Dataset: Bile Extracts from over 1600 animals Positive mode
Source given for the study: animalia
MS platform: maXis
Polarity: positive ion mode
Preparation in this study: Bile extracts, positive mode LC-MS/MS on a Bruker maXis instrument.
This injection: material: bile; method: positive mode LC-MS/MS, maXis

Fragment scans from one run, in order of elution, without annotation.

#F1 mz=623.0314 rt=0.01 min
125.993 ... 4
204.975 ... 4
269.939 ... 5
287.946 ... 4
289.945 ... 9
290.929 ... 5
291.938 ... 4
329.957 ... 4
331.955 ... 14
349.961 ... 4
351.960 ... 10
353.955 ... 5
373.964 ... 4
393.971 ... 25
395.965 ... 4
413.977 ... 15
415.974 ... 14
416.954 ... 4
455.989 ... 22
457.983 ... 5
475.994 ... 24
477.987 ... 37
478.991 ... 6
540.007 ... 100
541.009 ... 13
558.019 ... 35
559.020 ... 4
623.032 ... 94

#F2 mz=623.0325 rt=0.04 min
125.996 ... 4
269.937 ... 4
287.953 ... 5
289.946 ... 8
290.928 ... 4
291.945 ... 5
309.951 ... 5
329.959 ... 5
331.954 ... 13
333.948 ... 4
351.961 ... 9
353.954 ... 6
373.964 ... 4
391.972 ... 4
393.970 ... 24
395.965 ... 5
413.979 ... 19
415.973 ... 14
455.988 ... 20
457.983 ... 6
475.992 ... 24
477.992 ... 39
478.994 ... 5
540.006 ... 100
541.009 ... 13
558.017 ... 37
559.026 ... 4
623.033 ... 90

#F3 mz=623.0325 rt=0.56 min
269.939 ... 5
287.948 ... 5
289.942 ... 8
291.942 ... 7
311.946 ... 4
329.959 ... 5
331.954 ... 14
333.949 ... 5
351.962 ... 8
352.951 ... 4
353.956 ... 7
373.965 ... 5
391.978 ... 4
393.972 ... 25
395.967 ... 6
413.973 ... 16
415.972 ... 15
416.956 ... 4
455.987 ... 21
457.986 ... 7
475.993 ... 21
477.989 ... 41
478.988 ... 5
540.007 ... 100
541.003 ... 14
558.018 ... 36
559.019 ... 4
623.032 ... 95

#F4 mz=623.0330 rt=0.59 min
125.995 ... 6
247.936 ... 4
269.938 ... 6
289.944 ... 8
290.928 ... 6
291.941 ... 4
311.948 ... 4
329.958 ... 6
331.954 ... 10
333.948 ... 5
351.958 ... 9
353.956 ... 6
373.964 ... 5
393.969 ... 22
395.968 ... 4
413.977 ... 15
415.972 ... 13
455.988 ... 20
457.983 ... 8
475.992 ... 23
477.988 ... 36
478.987 ... 4
539.891 ... 4
540.007 ... 100
541.012 ... 14
558.017 ... 37
559.023 ... 4
623.031 ... 86

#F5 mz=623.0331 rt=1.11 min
245.938 ... 4
269.938 ... 5
274.934 ... 4
287.949 ... 5
289.944 ... 9
290.929 ... 4
291.942 ... 5
329.957 ... 4
331.955 ... 12
333.950 ... 5
351.959 ... 9
352.947 ... 4
353.952 ... 6
373.959 ... 4
393.970 ... 23
395.965 ... 5
413.976 ... 13
415.972 ... 12
455.987 ... 20
457.980 ... 6
475.992 ... 23
477.989 ... 40
478.991 ... 5
540.006 ... 100
541.006 ... 13
558.017 ... 32
559.016 ... 4
623.031 ... 94

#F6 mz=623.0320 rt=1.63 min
245.940 ... 5
269.937 ... 4
287.950 ... 4
289.945 ... 8
290.930 ... 4
291.937 ... 4
329.961 ... 4
331.954 ... 13
333.949 ... 4
351.958 ... 9
353.956 ... 4
373.966 ... 4
391.978 ... 3
393.970 ... 24
395.964 ... 4
413.978 ... 15
415.975 ... 15
416.959 ... 4
455.990 ... 19
457.984 ... 6
475.996 ... 20
477.990 ... 37
478.988 ... 5
540.006 ... 100
541.008 ... 10
558.015 ... 33
559.018 ... 3
623.031 ... 84

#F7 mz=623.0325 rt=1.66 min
125.996 ... 4
269.940 ... 5
287.948 ... 5
289.945 ... 8
290.927 ... 4
291.937 ... 5
309.949 ... 4
329.956 ... 5
331.955 ... 14
333.947 ... 4
351.961 ... 10
353.953 ... 6
373.968 ... 4
391.972 ... 4
393.970 ... 22
395.964 ... 4
413.977 ... 18
415.975 ... 14
455.986 ... 21
457.984 ... 8
475.994 ... 26
477.990 ... 42
478.986 ... 4
540.007 ... 100
541.008 ... 12
558.020 ... 35
559.022 ... 4
623.033 ... 96

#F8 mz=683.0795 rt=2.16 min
245.032 ... 4
292.109 ... 4
327.094 ... 5
393.963 ... 4
477.965 ... 4
539.965 ... 5
540.006 ... 12
558.004 ... 5
621.853 ... 5
621.937 ... 12
622.031 ... 100
623.043 ... 18
624.032 ... 4

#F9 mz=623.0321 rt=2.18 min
204.980 ... 4
245.942 ... 3
269.944 ... 3
287.949 ... 7
289.944 ... 9
290.929 ... 5
291.939 ... 6
311.946 ... 4
329.957 ... 4
331.955 ... 12
333.949 ... 5
351.962 ... 10
353.954 ... 6
373.966 ... 5
393.970 ... 24
413.978 ... 14
414.971 ... 3
415.974 ... 15
455.989 ... 22
457.979 ... 6
475.992 ... 24
477.990 ... 40
478.988 ... 6
540.005 ... 100
541.007 ... 11
558.016 ... 37
559.025 ... 4
623.031 ... 97

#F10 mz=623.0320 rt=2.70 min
125.996 ... 4
269.940 ... 5
287.948 ... 4
289.942 ... 9
290.925 ... 4
291.940 ... 5
292.923 ... 3
329.958 ... 4
331.953 ... 14
351.962 ... 10
352.942 ... 4
353.955 ... 4
373.957 ... 5
393.970 ... 25
395.966 ... 5
413.975 ... 14
415.969 ... 11
455.986 ... 20
457.982 ... 5
475.994 ... 24
477.987 ... 43
478.985 ... 7
494.000 ... 4
540.006 ... 100
541.010 ... 10
558.015 ... 30
559.019 ... 4
623.031 ... 95

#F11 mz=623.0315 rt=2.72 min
125.995 ... 4
287.950 ... 4
289.943 ... 6
290.928 ... 5
291.939 ... 4
311.950 ... 4
329.955 ... 4
331.956 ... 13
333.949 ... 5
351.961 ... 9
352.945 ... 3
353.954 ... 6
371.967 ... 4
373.961 ... 4
393.971 ... 22
395.968 ... 4
413.975 ... 17
415.969 ... 12
455.988 ... 19
457.982 ... 5
475.995 ... 22
477.988 ... 36
478.992 ... 4
540.006 ... 100
541.011 ... 14
558.016 ... 32
559.018 ... 5
623.031 ... 86

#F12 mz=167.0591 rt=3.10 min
115.003 ... 33
133.019 ... 40
144.945 ... 30
149.050 ... 34
151.026 ... 100
167.058 ... 88

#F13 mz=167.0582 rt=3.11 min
133.018 ... 27
134.021 ... 18
151.028 ... 100
152.020 ... 17
167.055 ... 31

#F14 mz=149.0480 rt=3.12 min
115.007 ... 90
119.080 ... 44
133.012 ... 100
138.993 ... 47

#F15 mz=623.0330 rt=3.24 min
125.997 ... 5
267.943 ... 4
269.937 ... 6
287.949 ... 6
289.944 ... 9
290.930 ... 6
291.935 ... 5
311.943 ... 4
329.959 ... 5
331.954 ... 12
351.963 ... 10
353.960 ... 6
373.962 ... 5
391.975 ... 4
393.972 ... 22
395.968 ... 5
413.977 ... 19
415.967 ... 14
455.984 ... 24
457.984 ... 8
475.992 ... 23
477.988 ... 43
478.973 ... 5
540.006 ... 100
541.010 ... 12
558.017 ... 35
559.019 ... 5
623.032 ... 91

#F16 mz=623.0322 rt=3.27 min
125.995 ... 4
269.935 ... 6
287.951 ... 6
289.944 ... 10
290.924 ... 4
311.951 ... 4
329.955 ... 5
331.953 ... 11
333.951 ... 3
349.970 ... 4
351.962 ... 10
352.941 ... 3
353.952 ... 5
373.961 ... 5
393.971 ... 23
395.964 ... 5
413.976 ... 15
415.970 ... 16
455.988 ... 20
457.983 ... 9
475.993 ... 25
477.988 ... 40
478.991 ... 5
540.005 ... 100
541.007 ... 11
558.017 ... 34
559.021 ... 4
623.031 ... 90

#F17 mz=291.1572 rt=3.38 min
105.041 ... 10
109.104 ... 7
129.067 ... 5
133.108 ... 5
137.067 ... 6
138.086 ... 7
143.101 ... 5
144.083 ... 9
145.102 ... 9
155.098 ... 5
168.090 ... 6
175.029 ... 6
185.097 ... 6
186.140 ... 5
191.115 ... 6
193.090 ... 6
213.126 ... 10
214.987 ... 5
216.141 ... 6
229.104 ... 5
229.132 ... 5
230.128 ... 6
245.106 ... 5
247.141 ... 5
249.115 ... 6
289.104 ... 5
289.135 ... 30
291.156 ... 100

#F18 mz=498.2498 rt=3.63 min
126.014 ... 25
126.027 ... 48
169.104 ... 19
185.136 ... 18
195.122 ... 23
197.131 ... 14
209.132 ... 15
213.124 ... 37
214.131 ... 19
229.126 ... 14
229.154 ... 12
249.166 ... 12
261.155 ... 18
267.175 ... 27
277.201 ... 12
279.183 ... 22
293.192 ... 27
295.207 ... 24
301.191 ... 12
309.222 ... 12
313.215 ... 15
319.208 ... 59
321.219 ... 16
337.215 ... 100
338.217 ... 32
355.221 ... 42
356.226 ... 13
480.241 ... 17

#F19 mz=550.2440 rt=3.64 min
148.006 ... 78
149.008 ... 4
150.004 ... 4
197.138 ... 3
333.221 ... 3
339.220 ... 3
349.215 ... 3
351.217 ... 3
379.223 ... 42
380.224 ... 13
381.224 ... 3
397.115 ... 3
397.158 ... 3
397.234 ... 100
398.239 ... 24
399.236 ... 5
415.233 ... 5
425.227 ... 12
426.229 ... 5
476.245 ... 3
493.993 ... 3
494.255 ... 3
512.258 ... 3
532.230 ... 29
533.235 ... 10
534.224 ... 4
538.207 ... 3
550.244 ... 82

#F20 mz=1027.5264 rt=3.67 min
126.023 ... 9
321.220 ... 17
322.220 ... 4
339.231 ... 24
340.234 ... 5
357.237 ... 7
446.235 ... 13
460.253 ... 4
464.244 ... 43
465.256 ... 12
476.244 ... 12
477.240 ... 3
482.161 ... 4
482.256 ... 100
483.259 ... 28
484.256 ... 7
494.258 ... 13
495.245 ... 5
498.251 ... 4
500.267 ... 94
501.267 ... 24
502.269 ... 7
510.250 ... 8
512.265 ... 23
513.261 ... 5
528.262 ... 5
530.277 ... 16
531.281 ... 6

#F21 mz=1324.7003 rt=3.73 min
480.242 ... 3
494.251 ... 8
495.245 ... 3
497.300 ... 3
512.184 ... 4
512.267 ... 32
513.263 ... 11
514.270 ... 5
528.268 ... 3
530.177 ... 4
530.273 ... 100
531.281 ... 27
532.281 ... 12
533.276 ... 3
552.247 ... 3
553.265 ... 3
1041.517 ... 3
1042.515 ... 3
1043.547 ... 4
1044.529 ... 4
1057.544 ... 3
1059.380 ... 6
1059.554 ... 56
1060.337 ... 4
1060.551 ... 30
1061.561 ... 18
1062.563 ... 7
1081.573 ... 3

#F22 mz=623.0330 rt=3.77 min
125.994 ... 4
245.934 ... 4
269.938 ... 4
287.950 ... 4
289.944 ... 7
290.929 ... 4
291.942 ... 4
329.960 ... 5
331.956 ... 11
333.948 ... 4
351.959 ... 9
352.945 ... 5
353.954 ... 6
373.964 ... 5
393.970 ... 23
395.964 ... 4
413.977 ... 15
415.971 ... 13
455.986 ... 17
457.988 ... 7
475.989 ... 20
477.990 ... 39
478.980 ... 5
540.007 ... 100
541.009 ... 12
558.017 ... 30
559.023 ... 4
623.033 ... 90

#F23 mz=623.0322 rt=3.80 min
269.939 ... 4
287.949 ... 4
289.943 ... 7
290.927 ... 5
291.941 ... 4
329.957 ... 4
331.953 ... 11
333.952 ... 4
349.966 ... 4
351.961 ... 8
352.949 ... 4
353.956 ... 4
373.962 ... 5
393.972 ... 23
395.961 ... 4
413.972 ... 15
415.972 ... 14
455.988 ... 19
457.984 ... 6
475.993 ... 25
477.989 ... 38
478.988 ... 5
540.006 ... 100
541.007 ... 12
558.017 ... 32
559.020 ... 4
623.033 ... 96

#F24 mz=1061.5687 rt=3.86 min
307.243 ... 2
335.238 ... 2
448.247 ... 1
460.252 ... 6
461.251 ... 2
476.247 ... 4
477.244 ... 1
478.261 ... 100
479.265 ... 27
480.263 ... 7
481.264 ... 2
484.268 ... 1
494.256 ... 9
495.258 ... 3
496.270 ... 42
497.277 ... 11
498.274 ... 4
512.265 ... 5
513.270 ... 1
514.281 ... 31
515.287 ... 8
516.280 ... 2
530.273 ... 5
531.277 ... 1
532.294 ... 17
533.296 ... 5
534.251 ... 3
554.277 ... 2

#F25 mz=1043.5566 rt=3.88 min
126.025 ... 2
307.243 ... 2
335.236 ... 4
336.241 ... 1
353.248 ... 1
460.250 ... 8
461.254 ... 3
476.247 ... 1
478.261 ... 100
479.265 ... 28
480.263 ... 8
481.266 ... 1
494.256 ... 8
495.259 ... 2
496.270 ... 51
497.274 ... 13
498.273 ... 3
512.268 ... 5
513.271 ... 1
514.281 ... 32
515.285 ... 9
516.283 ... 3
532.292 ... 10
533.297 ... 3
1043.563 ... 1

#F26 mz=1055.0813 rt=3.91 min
460.247 ... 4
461.258 ... 1
478.260 ... 88
479.265 ... 26
480.262 ... 10
481.259 ... 2
496.272 ... 77
497.273 ... 22
498.277 ... 9
499.279 ... 2
512.271 ... 1
514.283 ... 100
515.285 ... 30
516.281 ... 9
517.282 ... 2
532.294 ... 58
533.297 ... 19
534.296 ... 7
536.269 ... 1
554.278 ... 2
1027.561 ... 4
1028.570 ... 2
1043.567 ... 1
1045.353 ... 1
1045.578 ... 27
1046.580 ... 16
1047.582 ... 9
1048.585 ... 3

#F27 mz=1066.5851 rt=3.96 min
126.026 ... 1
307.243 ... 3
335.236 ... 1
460.252 ... 5
461.254 ... 2
478.261 ... 100
479.264 ... 33
480.261 ... 9
481.265 ... 2
496.271 ... 36
497.275 ... 12
498.274 ... 4
514.281 ... 28
515.285 ... 9
516.283 ... 3
532.293 ... 17
533.295 ... 5
534.294 ... 2
554.277 ... 2
1063.584 ... 3
1064.592 ... 2

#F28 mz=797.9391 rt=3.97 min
126.027 ... 2
224.063 ... 1
253.194 ... 1
307.244 ... 4
335.236 ... 2
460.251 ... 7
461.254 ... 2
478.260 ... 100
479.265 ... 29
480.260 ... 9
481.260 ... 2
496.272 ... 31
497.276 ... 9
498.272 ... 3
514.282 ... 22
515.286 ... 7
516.282 ... 2
532.290 ... 12
533.296 ... 4
534.261 ... 1
534.303 ... 1
536.261 ... 3
554.272 ... 5
555.280 ... 1

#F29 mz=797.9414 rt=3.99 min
126.024 ... 2
224.065 ... 1
253.194 ... 1
283.242 ... 1
307.245 ... 3
335.236 ... 3
336.245 ... 1
353.247 ... 1
460.245 ... 6
461.255 ... 2
478.260 ... 100
479.263 ... 28
480.260 ... 10
481.258 ... 2
496.272 ... 30
497.276 ... 10
498.269 ... 4
514.282 ... 20
515.280 ... 6
516.279 ... 2
532.292 ... 12
533.296 ... 3
534.259 ... 2
534.297 ... 1
536.261 ... 4
537.267 ... 1
554.273 ... 5
555.279 ... 1

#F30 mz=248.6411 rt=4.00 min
109.106 ... 40
119.090 ... 24
126.026 ... 100
131.088 ... 22
133.104 ... 24
145.106 ... 25
147.082 ... 18
147.117 ... 23
149.063 ... 18
151.080 ... 22
153.057 ... 25
159.120 ... 30
161.097 ... 18
161.135 ... 23
167.078 ... 20
171.119 ... 34
173.134 ... 26
175.079 ... 100
187.150 ... 19
189.132 ... 27
191.110 ... 18
191.143 ... 21
193.087 ... 87
197.133 ... 17
199.148 ... 29
225.162 ... 20
227.182 ... 20
239.180 ... 19

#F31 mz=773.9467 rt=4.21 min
126.025 ... 2
208.064 ... 1
227.145 ... 2
319.241 ... 3
337.252 ... 17
338.256 ... 5
352.159 ... 1
462.266 ... 100
463.269 ... 30
464.268 ... 9
465.267 ... 2
480.277 ... 50
481.280 ... 15
482.278 ... 4
483.279 ... 1
498.287 ... 28
499.290 ... 9
500.290 ... 3
516.297 ... 10
517.302 ... 3

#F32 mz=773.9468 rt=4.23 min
126.024 ... 2
208.066 ... 1
227.143 ... 2
319.241 ... 3
320.244 ... 1
337.252 ... 17
338.255 ... 5
352.157 ... 1
462.266 ... 100
463.269 ... 30
464.267 ... 9
465.268 ... 2
480.276 ... 54
481.280 ... 18
482.275 ... 6
483.277 ... 1
498.287 ... 29
499.291 ... 9
500.290 ... 3
516.298 ... 10
517.304 ... 3
518.300 ... 1

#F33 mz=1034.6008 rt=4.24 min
126.026 ... 1
319.242 ... 2
337.252 ... 14
338.257 ... 4
462.266 ... 100
463.270 ... 32
464.267 ... 10
465.268 ... 2
480.276 ... 59
481.280 ... 19
482.278 ... 6
483.279 ... 1
498.287 ... 33
499.290 ... 11
500.289 ... 3
516.296 ... 11
517.300 ... 4
518.297 ... 1
1031.594 ... 6
1032.597 ... 4

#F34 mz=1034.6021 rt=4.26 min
126.025 ... 2
227.145 ... 1
319.242 ... 3
337.252 ... 15
338.257 ... 4
462.266 ... 100
463.270 ... 32
464.267 ... 10
465.269 ... 2
480.276 ... 61
481.280 ... 20
482.278 ... 6
483.281 ... 1
498.287 ... 31
499.290 ... 10
500.288 ... 3
516.298 ... 11
517.303 ... 4
518.302 ... 1
1031.593 ... 5
1032.598 ... 3

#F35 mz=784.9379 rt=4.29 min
208.066 ... 3
227.142 ... 3
319.238 ... 4
337.249 ... 21
338.258 ... 6
395.262 ... 3
413.253 ... 5
462.162 ... 4
462.266 ... 100
463.269 ... 39
464.269 ... 9
478.255 ... 4
480.276 ... 57
481.288 ... 14
482.282 ... 5
498.293 ... 23
499.284 ... 7
502.258 ... 6
503.268 ... 3
516.297 ... 9
517.280 ... 3
520.269 ... 19
521.271 ... 6
522.266 ... 4
538.281 ... 91
539.287 ... 32
540.284 ... 7
541.277 ... 3

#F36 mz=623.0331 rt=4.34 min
125.995 ... 3
269.937 ... 5
287.951 ... 4
289.943 ... 7
290.932 ... 6
311.947 ... 4
329.960 ... 3
331.952 ... 12
333.950 ... 5
351.962 ... 10
352.946 ... 4
353.957 ... 6
373.959 ... 4
393.974 ... 21
395.962 ... 5
413.979 ... 13
415.974 ... 13
455.986 ... 18
457.979 ... 6
475.993 ... 21
477.988 ... 37
478.982 ... 5
540.006 ... 100
541.005 ... 13
558.017 ... 31
559.027 ... 4
623.032 ... 93

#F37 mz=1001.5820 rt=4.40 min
126.024 ... 3
255.214 ... 2
283.244 ... 2
285.253 ... 1
325.251 ... 10
326.256 ... 3
337.252 ... 2
450.265 ... 100
451.269 ... 27
452.264 ... 8
453.265 ... 2
462.268 ... 9
463.266 ... 3
468.277 ... 46
469.279 ... 13
470.264 ... 3
480.276 ... 70
481.277 ... 17
482.278 ... 5
486.286 ... 40
487.289 ... 9
488.288 ... 3
496.271 ... 1
498.288 ... 10
499.288 ... 4
516.219 ... 2
516.298 ... 13
517.299 ... 4

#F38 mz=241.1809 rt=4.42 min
97.070 ... 10
99.043 ... 4
105.075 ... 7
107.090 ... 16
109.071 ... 10
109.105 ... 100
110.107 ... 9
115.080 ... 5
117.076 ... 3
119.090 ... 7
126.029 ... 5
131.093 ... 6
133.104 ... 6
135.118 ... 5
143.086 ... 5
145.101 ... 6
147.117 ... 4
149.100 ... 6
157.103 ... 3
159.114 ... 3
161.133 ... 5
163.151 ... 11
171.122 ... 4
175.150 ... 3
185.130 ... 4
187.147 ... 5
201.160 ... 3
213.161 ... 3

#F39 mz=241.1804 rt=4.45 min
99.047 ... 9
105.077 ... 20
107.072 ... 10
107.092 ... 14
108.096 ... 10
109.105 ... 100
115.079 ... 8
116.066 ... 8
119.091 ... 8
121.104 ... 11
126.025 ... 8
129.070 ... 6
133.090 ... 7
133.102 ... 10
137.101 ... 8
145.104 ... 12
149.142 ... 7
150.104 ... 9
157.107 ... 14
159.116 ... 13
161.134 ... 10
163.115 ... 12
169.111 ... 9
173.133 ... 16
179.148 ... 6
185.133 ... 12
199.152 ... 13
221.166 ... 7

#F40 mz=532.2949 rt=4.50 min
126.024 ... 66
145.106 ... 40
147.121 ... 31
159.122 ... 56
169.105 ... 32
171.122 ... 29
183.119 ... 30
199.146 ... 42
201.165 ... 35
211.148 ... 42
212.024 ... 32
213.168 ... 50
225.171 ... 43
251.180 ... 73
253.199 ... 78
255.217 ... 51
257.229 ... 36
283.245 ... 30
297.221 ... 34
307.242 ... 62
335.237 ... 62
379.297 ... 78
397.308 ... 100
398.311 ... 51
415.325 ... 39
460.250 ... 58
478.258 ... 92
480.273 ... 53

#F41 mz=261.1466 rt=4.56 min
108.059 ... 5
116.075 ... 8
121.105 ... 5
131.063 ... 6
132.000 ... 6
134.109 ... 5
138.103 ... 5
141.068 ... 6
143.083 ... 11
146.112 ... 7
147.051 ... 7
151.073 ... 5
155.086 ... 12
157.066 ... 5
157.105 ... 5
167.050 ... 5
167.112 ... 6
180.119 ... 5
187.107 ... 7
199.121 ... 9
203.111 ... 6
203.185 ... 5
204.096 ... 8
245.057 ... 5
261.148 ... 100

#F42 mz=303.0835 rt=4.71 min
109.106 ... 1
121.031 ... 4
133.108 ... 1
147.083 ... 1
148.087 ... 1
149.027 ... 100
150.028 ... 11
151.029 ... 2
167.036 ... 3
245.080 ... 2
271.094 ... 1
303.080 ... 13

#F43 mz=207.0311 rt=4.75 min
105.072 ... 2
106.072 ... 2
109.047 ... 1
111.051 ... 2
117.081 ... 1
119.085 ... 2
121.005 ... 2
121.032 ... 22
121.075 ... 2
121.103 ... 3
145.110 ... 4
147.071 ... 2
147.123 ... 2
149.025 ... 100
149.994 ... 2
150.030 ... 10
151.007 ... 1
151.033 ... 2
155.017 ... 2
167.030 ... 3
171.093 ... 2
172.094 ... 4
173.118 ... 2
187.114 ... 8
188.089 ... 1
189.128 ... 2
189.178 ... 3
205.127 ... 2

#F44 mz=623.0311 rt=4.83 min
125.993 ... 4
204.976 ... 4
245.940 ... 4
269.940 ... 4
287.946 ... 5
289.944 ... 7
290.925 ... 4
291.937 ... 4
331.953 ... 14
333.950 ... 5
351.957 ... 7
352.948 ... 5
353.955 ... 4
373.966 ... 4
393.970 ... 25
395.964 ... 5
413.977 ... 19
415.972 ... 17
455.986 ... 19
457.983 ... 7
475.994 ... 27
477.990 ... 39
478.979 ... 8
540.006 ... 100
541.010 ... 14
558.015 ... 36
559.017 ... 5
623.031 ... 97

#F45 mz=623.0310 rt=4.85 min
269.938 ... 4
287.947 ... 6
289.945 ... 9
290.931 ... 6
291.941 ... 6
311.954 ... 5
331.955 ... 14
333.950 ... 4
349.964 ... 4
351.959 ... 9
353.955 ... 6
373.965 ... 6
391.974 ... 4
393.971 ... 26
395.961 ... 5
411.979 ... 5
413.978 ... 15
415.972 ... 13
455.984 ... 20
457.984 ... 7
475.992 ... 26
477.988 ... 42
478.988 ... 6
540.005 ... 100
541.013 ... 11
558.018 ... 34
559.015 ... 6
623.032 ... 90

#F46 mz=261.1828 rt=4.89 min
105.064 ... 6
105.082 ... 6
133.069 ... 6
133.107 ... 10
142.080 ... 7
145.109 ... 8
147.075 ... 6
147.119 ... 9
151.076 ... 6
153.013 ... 6
156.096 ... 9
157.102 ... 11
158.110 ... 6
159.116 ... 10
161.104 ... 14
169.106 ... 7
172.091 ... 8
184.101 ... 7
187.100 ... 5
187.146 ... 7
189.107 ... 6
203.151 ... 6
213.078 ... 6
216.083 ... 6
247.104 ... 7
259.141 ... 6
259.173 ... 12
261.184 ... 100

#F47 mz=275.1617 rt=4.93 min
105.079 ... 3
121.102 ... 4
143.086 ... 3
147.119 ... 8
149.099 ... 3
155.088 ... 6
156.100 ... 4
157.108 ... 4
159.118 ... 5
169.019 ... 3
169.109 ... 5
170.108 ... 3
171.093 ... 3
182.069 ... 3
185.138 ... 4
189.177 ... 3
194.117 ... 3
199.091 ... 4
209.137 ... 6
213.133 ... 3
215.106 ... 5
216.073 ... 3
228.082 ... 5
233.120 ... 3
243.110 ... 3
273.122 ... 6
273.146 ... 18
275.160 ... 100

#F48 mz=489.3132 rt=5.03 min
135.079 ... 5
147.092 ... 4
149.100 ... 4
173.099 ... 4
189.123 ... 5
205.084 ... 5
217.079 ... 5
225.083 ... 4
235.143 ... 4
239.115 ... 5
250.148 ... 5
253.111 ... 8
255.128 ... 20
256.141 ... 5
257.154 ... 41
258.155 ... 9
259.163 ... 31
261.153 ... 5
271.158 ... 5
273.146 ... 5
275.166 ... 19
285.186 ... 4
307.194 ... 4
317.134 ... 5
337.184 ... 4
487.253 ... 9
487.298 ... 10
489.317 ... 100

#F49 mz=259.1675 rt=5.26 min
105.057 ... 5
105.077 ... 17
106.012 ... 6
106.080 ... 5
107.088 ... 7
109.108 ... 5
116.070 ... 5
129.075 ... 5
131.093 ... 8
132.060 ... 7
145.101 ... 8
149.016 ... 5
157.092 ... 7
159.084 ... 9
163.056 ... 5
170.117 ... 7
171.106 ... 5
173.128 ... 6
178.109 ... 7
185.133 ... 6
191.120 ... 5
201.088 ... 5
201.163 ... 5
230.145 ... 5
240.094 ... 6
257.125 ... 7
257.151 ... 15
259.167 ... 100

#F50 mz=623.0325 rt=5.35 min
125.997 ... 4
245.938 ... 4
248.976 ... 5
269.938 ... 5
287.948 ... 5
289.944 ... 6
291.942 ... 5
331.954 ... 10
351.959 ... 11
352.943 ... 4
353.959 ... 6
391.975 ... 4
393.972 ... 29
395.963 ... 5
411.977 ... 4
413.974 ... 15
414.961 ... 5
415.969 ... 15
455.987 ... 20
457.984 ... 6
475.994 ... 26
477.991 ... 35
478.990 ... 5
540.007 ... 100
541.011 ... 13
558.016 ... 35
559.017 ... 5
623.033 ... 95

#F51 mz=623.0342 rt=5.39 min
204.970 ... 4
248.982 ... 4
269.936 ... 4
274.935 ... 4
287.952 ... 4
289.946 ... 7
290.924 ... 4
291.946 ... 5
317.102 ... 15
331.953 ... 13
351.962 ... 11
353.961 ... 7
373.968 ... 4
391.976 ... 5
393.972 ... 25
413.978 ... 15
415.972 ... 12
455.986 ... 18
457.983 ... 6
475.996 ... 27
477.930 ... 6
477.990 ... 39
478.985 ... 5
540.004 ... 100
541.011 ... 13
558.017 ... 31
559.019 ... 4
623.034 ... 95
